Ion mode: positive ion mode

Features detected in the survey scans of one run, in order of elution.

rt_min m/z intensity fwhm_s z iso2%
3.53 887.952 3.7e3 2 - -
3.53 888.293 2.9e3 2 - -
3.53 724.971 2.7e3 2 - -
3.53 794.787 2.3e3 2 - -
3.53 239.966 7.2e3 8 - -
3.53 794.387 2.2e3 2 - -
3.54 171.150 7.1e3 3 - -
3.54 257.975 4.0e3 14 - -
3.54 177.953 3.8e3 14 - -
3.54 241.976 2.7e3 7 - -
3.54 786.597 2.1e3 16 - -
3.55 712.046 3.2e3 2 3 -
3.55 256.954 3.1e3 10 - -
3.55 282.907 2.8e3 5 - -
3.55 843.016 4.3e3 3 - -
3.55 255.010 2.5e3 6 - -
3.56 919.898 5.7e3 2 - -
3.56 369.848 4.2e3 3 - -
3.56 843.215 3.9e3 3 - -
3.56 842.813 3.8e3 2 1 -
3.56 919.651 3.0e3 2 - -
3.56 843.414 2.9e3 3 - -
3.56 929.637 2.7e3 3 2 -
3.56 929.383 2.6e3 2 2 -
3.56 910.661 2.3e3 3 2 -
3.56 743.711 2.3e3 2 - -
3.56 702.848 2.2e3 2 - -
3.56 916.152 2.2e3 3 - -
3.56 920.150 5.9e3 2 3 -
3.56 554.260 5.7e3 4 2 -
3.56 879.120 3.9e3 3 3 -
3.56 648.767 3.4e3 2 2 -
3.56 669.336 3.1e3 3 - -
3.56 920.654 2.9e3 2 3 -
3.56 535.792 2.9e3 2 - -
3.56 470.236 2.9e3 3 2 -
3.56 470.488 2.8e3 3 - -
3.56 370.177 2.7e3 4 - -
3.56 621.655 2.3e3 2 3 -
3.56 678.572 2.3e3 3 - -
3.57 613.994 5.1e3 3 3 -
3.57 546.273 3.2e3 3 2 -
3.57 635.975 2.9e3 2 3 -
3.57 535.785 2.7e3 3 - -
3.57 744.110 2.1e3 2 - -
3.57 150.037 1.2e4 3 - -
3.57 397.099 6.3e3 2 - -
3.57 626.645 4.3e3 3 3 -
3.57 328.098 4.1e3 2 - -
3.57 209.073 3.2e3 2 - -
3.57 341.129 2.7e3 2 - -
3.57 880.122 2.5e3 4 - -
3.58 237.002 4.0e3 4 - -
3.58 209.202 2.1e3 3 - -
3.58 115.961 2.3e3 5 - -
3.60 476.904 7.2e3 2 3 -
3.60 918.872 3.2e3 3 - -
3.60 706.871 5.9e3 2 2 -
3.60 720.511 4.2e3 3 - -
3.60 395.139 4.0e3 3 - -
3.60 613.341 4.0e3 2 2 -
3.60 919.272 3.2e3 3 - -
3.60 919.470 2.6e3 3 - -
3.60 725.838 2.4e3 3 - -
3.61 885.159 1.0e4 3 2 -
3.61 890.904 1.0e4 3 2 -
3.61 900.390 9.4e3 2 1 -
3.61 900.141 9.1e3 2 2 -
3.61 890.655 8.6e3 3 2 -
3.61 724.113 6.6e3 2 - -
3.61 723.312 6.0e3 3 - -
3.61 866.660 5.5e3 3 2 -
3.61 714.850 4.8e3 2 2 -
3.61 900.888 4.4e3 3 - -
3.61 720.312 4.3e3 3 - -
3.61 899.889 3.8e3 2 - -
3.61 919.071 3.0e3 3 - -
3.61 720.912 2.8e3 3 - -
3.61 866.152 2.8e3 2 - -
3.61 255.013 2.7e3 6 - -
3.61 886.176 2.4e3 2 - -
3.61 720.115 2.3e3 2 - -
3.61 728.105 2.3e3 2 - -
3.61 723.511 1.2e4 3 1 -
3.61 885.412 1.2e4 3 - -
3.61 903.885 7.6e3 2 2 -
3.61 884.906 6.5e3 3 1 -
3.61 606.782 6.2e3 2 2 -
3.61 796.055 5.1e3 2 - -
3.61 808.370 5.0e3 3 3 -
3.61 866.401 5.0e3 2 2 -
3.61 236.168 4.9e3 4 - -
3.61 606.532 4.7e3 2 2 -
3.61 913.622 4.4e3 3 2 -
3.61 890.409 4.3e3 2 - -
3.61 909.875 3.8e3 2 - -
3.61 731.301 3.5e3 2 - -
3.61 909.626 3.3e3 3 2 -
3.61 619.346 3.1e3 3 - -
3.61 731.093 3.0e3 2 - -
3.61 731.503 2.6e3 2 - -
3.61 472.277 2.4e3 2 - -
3.61 913.367 2.3e3 2 2 -
3.61 727.907 2.2e3 2 - -
3.61 908.128 2.2e3 2 - -
3.61 728.302 2.1e3 3 - -
3.62 149.060 1.2e4 3 - -
3.62 723.914 8.3e3 3 - -
3.62 720.712 4.0e3 3 - -
3.62 796.385 3.5e3 2 - -
3.62 821.350 2.1e3 2 - -
3.62 199.130 5.7e3 2 - -
3.62 295.049 3.5e3 3 - -
3.63 217.101 3.7e3 5 - -
3.63 282.903 2.7e3 3 - -
3.63 725.547 2.3e3 2 - -
3.63 524.853 2.1e3 3 - -
3.63 867.418 2.1e3 3 - -
3.63 861.429 5.3e3 3 3 -
3.63 177.953 3.9e3 124 - -
3.63 656.058 3.7e3 3 - -
3.63 312.155 3.1e3 3 - -
3.63 525.049 2.6e3 3 - -
3.63 704.576 2.5e3 21 - -
3.63 525.256 2.2e3 1 - -
3.63 656.568 2.1e3 2 - -
3.64 655.810 2.3e3 3 2 -
3.64 147.036 3.8e3 7 - -
3.64 371.770 2.2e3 4 - -
3.65 218.974 3.4e3 22 - -
3.65 282.907 2.8e3 3 - -
3.65 331.203 9.3e3 2 1 -
3.65 703.574 6.0e3 21 - -
3.65 234.203 2.8e3 3 - -
3.65 241.976 2.4e3 2 - -
3.66 229.142 2.2e3 11 - -
3.67 371.264 4.9e3 21 - -
3.67 147.034 3.8e3 2 - -
3.67 532.265 7.5e3 3 2 -
3.67 274.965 2.3e3 27 - -
3.68 718.682 5.7e3 3 3 -
3.68 704.028 5.3e3 3 3 -
3.68 169.046 3.2e3 24 - -
3.68 541.999 3.0e3 3 - -
3.68 241.973 2.3e3 2 - -
3.68 409.111 2.1e3 3 - -
3.68 528.523 2.1e3 2 - -
3.68 111.010 2.1e3 35 - -
3.68 709.350 9.7e3 3 3 -
3.68 532.516 9.0e3 3 - -
3.68 282.903 2.7e3 2 - -
3.69 533.018 2.4e3 3 - -
3.69 219.899 2.2e3 4 - -
3.71 282.907 2.9e3 2 - -
3.71 236.073 2.1e3 2 - -
3.71 245.914 2.1e3 14 - -
3.71 725.555 2.1e3 9 - -
3.72 689.354 8.8e3 3 3 -
3.72 664.339 4.6e3 2 3 -
3.72 527.003 3.9e3 2 2 -
3.72 702.000 3.8e3 2 3 -
3.72 526.754 3.7e3 2 2 -
3.73 399.259 2.0e3 5 - -
3.73 670.333 2.7e3 4 1 -
3.73 660.348 2.4e3 4 - -
3.74 147.034 3.3e3 7 - -
3.74 608.819 3.2e3 4 - -
3.74 659.344 7.0e3 4 2 -
3.74 452.547 4.5e3 3 3 -
3.74 627.797 2.5e3 4 2 -
3.74 418.866 2.3e3 4 3 -
3.74 282.198 2.2e3 2 - -
3.75 257.979 4.1e3 2 - -
3.75 678.317 3.9e3 4 2 -
3.76 326.083 1.0e4 2 - -
3.76 732.550 3.4e3 22 - -
3.76 782.564 3.4e3 13 - -
3.76 328.082 2.7e3 3 - -
3.76 147.037 3.2e3 11 - -
3.77 231.910 4.8e3 3 - -
3.77 785.588 2.2e3 7 - -
3.77 257.975 3.9e3 7 - -
3.78 229.139 2.4e3 12 - -
3.78 272.933 8.3e3 57 - -
3.78 725.543 2.2e3 3 - -
3.79 385.145 8.5e3 3 1 -
3.79 766.703 2.9e3 3 3 -
3.79 218.151 5.4e3 161 - -
3.79 126.989 4.4e3 24 - -
3.80 461.150 2.5e3 2 - -
3.80 412.780 2.4e3 7 - -
3.80 391.163 2.2e3 2 - -
3.80 165.046 5.7e3 119 - -
3.80 785.577 2.6e3 3 - -
3.81 218.974 3.2e3 17 - -
3.81 282.907 2.8e3 6 - -
3.81 236.073 2.3e3 5 - -
3.82 204.175 4.5e3 3 - -
3.82 255.010 2.7e3 13 - -
3.83 239.966 7.4e3 33 - -
